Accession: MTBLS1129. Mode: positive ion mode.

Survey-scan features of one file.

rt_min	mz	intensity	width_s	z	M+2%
7.59	628.538	2.9e3	42	1	-
7.59	776.521	2.8e3	2	-	-
7.59	191.179	2.8e3	3	-	-
7.59	121.100	2.8e3	3	-	-
7.59	209.154	2.8e3	2	-	-
7.59	653.442	2.5e3	3	1	-
7.59	163.147	2.5e3	1	-	-
7.59	731.382	2.5e3	3	-	-
7.59	485.186	2.5e3	4	-	-
7.59	171.116	2.5e3	2	-	-
7.59	263.058	2.3e3	3	-	-
7.59	105.070	2.3e3	3	-	-
7.59	91.055	2.2e3	2	-	-
7.59	145.101	2.2e3	3	-	-
7.59	443.118	2.2e3	3	-	-
7.60	687.389	1.8e4	3	-	-
7.60	118.066	1.8e4	5	-	-
7.60	703.572	1.5e4	28	1	-
7.60	411.181	1.4e4	5	1	-
7.60	850.552	6.7e3	3	1	25
7.60	417.199	5.9e3	3	-	-
7.60	605.550	5.8e3	61	1	-
7.60	429.156	4.5e3	5	-	-
7.60	836.671	4.4e3	5	1	-
7.60	592.470	4.0e3	31	-	-
7.60	428.173	3.6e3	4	-	-
7.60	386.254	3.0e3	4	1	-
7.60	395.204	3.0e3	4	-	-
7.60	653.435	3.0e3	2	1	-
7.60	508.441	2.6e3	2	-	-
7.60	346.275	2.4e3	3	-	-
7.60	830.557	2.4e3	5	-	-
7.60	578.517	2.3e3	6	-	-
7.60	803.524	2.3e3	3	-	-
7.60	753.565	2.2e3	4	-	-
7.60	347.186	2.9e3	3	-	-
7.61	480.342	2.2e3	3	-	-
7.62	425.288	1.0e4	3	1	-
7.62	399.256	3.8e3	5	-	-
7.62	673.469	3.5e3	3	1	-
7.63	415.234	7.1e3	3	1	-
7.63	205.632	2.8e3	3	2	-
7.64	578.418	2.3e3	2	-	-
7.65	133.063	4.3e3	120	-	-
7.65	284.295	2.6e3	5	-	-
7.66	118.123	1.6e4	2	-	-
7.66	125.087	7.1e3	5	-	-
7.66	506.495	5.1e3	17	1	-
7.66	633.518	4.2e3	5	1	-
7.66	280.098	3.9e3	6	-	-
7.66	655.499	2.9e3	5	1	-
7.66	163.098	2.8e3	4	-	-
7.66	167.012	2.8e3	12	-	-
7.66	165.112	2.4e3	34	-	-
7.66	229.142	5.4e3	8	-	-
7.66	149.082	4.7e3	6	-	-
7.66	353.233	4.7e3	2	-	-
7.66	174.128	3.2e3	3	-	-
7.66	751.404	3.2e3	3	-	-
7.66	271.154	2.4e3	4	-	-
7.66	230.144	2.4e3	2	-	-
7.67	735.570	2.9e3	3	-	-
7.67	110.071	2.8e3	4	-	-
7.67	189.114	2.5e3	3	-	-
7.68	511.204	3.1e3	3	1	-
7.69	443.213	5.8e3	3	-	-
7.69	312.200	2.3e3	2	-	-
7.69	360.221	1.4e4	3	-	-
7.69	376.318	1.1e4	4	1	-
7.69	876.566	1.0e4	3	1	-
7.69	824.542	8.0e3	3	-	-
7.69	614.452	7.9e3	3	1	-
7.69	752.553	7.9e3	15	-	-
7.69	723.498	6.8e3	3	-	-
7.69	627.534	6.5e3	53	-	-
7.69	182.962	6.5e3	74	-	-
7.69	603.532	5.6e3	34	1	-
7.69	577.518	4.8e3	41	-	-
7.69	455.170	4.3e3	4	-	-
7.69	207.173	4.2e3	3	-	-
7.69	757.387	4.1e3	2	1	-
7.69	724.510	4.1e3	3	-	-
7.69	147.117	4.0e3	3	-	-
7.69	896.540	4.0e3	3	1	-
7.69	259.242	3.8e3	3	-	-
7.69	578.518	3.6e3	8	1	-
7.69	666.476	2.9e3	3	-	-
7.69	792.584	2.8e3	3	-	-
7.69	599.504	2.5e3	31	1	-
7.69	163.999	2.4e3	6	-	-
7.69	717.590	2.3e3	3	-	-
7.69	167.143	2.2e3	3	-	-
7.69	772.527	2.2e3	2	-	-
7.70	832.578	1.8e4	3	-	-
7.70	118.066	1.6e4	4	-	-
7.70	766.571	1.5e4	3	1	-
7.70	639.390	1.5e4	3	1	47
7.70	798.542	1.5e4	3	1	8
7.70	344.243	1.3e4	3	1	14
7.70	834.596	1.2e4	3	-	-
7.70	833.647	1.1e4	3	-	-
7.70	776.520	1.1e4	3	1	-
7.70	461.186	1.0e4	2	1	-
7.70	437.194	9.9e3	8	1	13
7.70	794.596	9.6e3	3	1	-
7.70	824.550	8.7e3	3	-	-
7.70	739.571	8.0e3	3	-	-
7.70	818.601	8.0e3	3	1	22
7.70	341.162	7.9e3	4	-	-
7.70	878.578	7.8e3	2	1	18
7.70	796.583	7.5e3	3	1	-
7.70	740.562	7.3e3	3	-	-
7.70	303.218	6.5e3	3	1	-
7.70	775.363	6.1e3	2	-	-
7.70	175.148	6.0e3	3	-	-
7.70	189.164	5.9e3	3	-	-
7.70	689.403	5.6e3	3	1	28
7.70	854.563	5.5e3	3	1	17
7.70	335.163	5.4e3	4	-	-
7.70	753.575	5.3e3	3	-	-
7.70	741.554	5.3e3	2	-	-
7.70	941.612	5.3e3	2	1	52
7.70	161.131	5.1e3	3	-	-
7.70	473.140	4.9e3	2	-	-
7.70	193.159	4.8e3	3	-	-
7.70	163.148	4.6e3	3	-	-
7.70	334.166	4.3e3	4	-	-
7.70	365.201	4.0e3	3	-	-
7.70	179.143	4.0e3	3	-	-
7.70	701.356	3.8e3	3	-	-
7.70	218.151	3.8e3	112	-	-
7.70	221.227	3.5e3	3	-	-
7.70	321.225	3.4e3	4	-	-
7.70	588.433	3.1e3	3	1	-
7.70	685.387	3.0e3	3	-	-
7.70	605.438	2.9e3	4	-	-
7.70	777.361	2.9e3	2	-	-
7.70	844.523	2.9e3	3	1	-
7.70	105.070	2.9e3	3	-	-
7.70	642.581	2.7e3	24	1	-
7.70	119.086	2.7e3	3	-	-
7.70	695.419	2.7e3	2	-	-
7.70	541.131	2.5e3	2	-	-
7.70	750.529	2.3e3	3	-	-
7.70	523.156	2.3e3	3	-	-
7.70	683.384	2.3e3	3	-	-
7.70	158.966	2.2e3	2	-	-
7.70	673.428	2.2e3	3	-	-
7.70	91.054	2.1e3	3	-	-
7.70	686.434	2.1e3	3	-	-
7.70	413.266	1.8e4	12	1	-
7.70	742.561	5.2e3	3	1	-
7.70	405.153	4.4e3	3	-	-
7.70	826.559	3.5e3	3	-	-
7.70	790.554	3.2e3	10	-	-
7.70	622.430	3.1e3	3	-	-
7.70	868.545	2.5e3	20	-	-
7.70	870.531	2.2e3	3	-	-
7.70	404.312	2.2e3	8	-	-
7.70	816.590	2.2e3	3	-	-
7.71	457.349	4.2e3	4	-	-
7.72	379.282	7.7e3	3	1	-
7.72	659.508	2.2e3	2	-	-
7.72	441.251	8.7e3	3	1	-
7.72	247.241	7.4e3	3	1	-
7.72	358.301	7.3e3	3	-	-
7.72	675.487	3.0e3	2	1	-
7.73	429.299	1.3e4	3	1	-
7.73	407.315	8.4e3	3	1	-
7.73	716.549	2.3e3	3	-	-
7.74	649.471	6.8e3	3	1	-
7.74	713.443	5.2e3	33	-	-
7.74	363.263	4.5e3	3	2	-
7.74	553.311	2.7e3	24	-	-
7.74	355.281	2.1e3	4	-	-
7.74	350.259	8.4e3	2	2	-
7.74	205.633	6.6e3	3	2	-
7.74	239.237	4.7e3	3	1	-
7.74	133.064	3.5e3	46	-	-
7.74	689.420	3.3e3	3	-	-
7.74	336.221	2.7e3	3	-	-
7.74	467.231	2.2e3	2	-	-
7.74	308.294	2.1e3	4	-	-
7.75	185.117	8.9e3	7	2	-
7.75	399.257	6.9e3	4	-	-
7.75	515.158	2.6e3	3	1	-
7.76	354.283	7.4e3	22	-	-
7.76	425.215	3.7e3	4	-	-
7.76	432.226	3.0e3	3	-	-
7.76	603.539	4.3e3	3	-	-
7.76	790.547	2.2e3	10	-	-
7.77	672.525	3.1e3	3	1	-
7.78	271.154	2.4e3	7	-	-
7.78	744.594	3.2e3	9	-	-
7.78	230.141	2.2e3	3	-	-
7.79	383.204	4.8e3	2	-	-
7.79	628.500	4.3e3	3	-	-
7.79	381.206	3.5e3	3	-	-
7.79	220.023	2.8e3	3	-	-
7.79	560.410	2.6e3	42	-	-
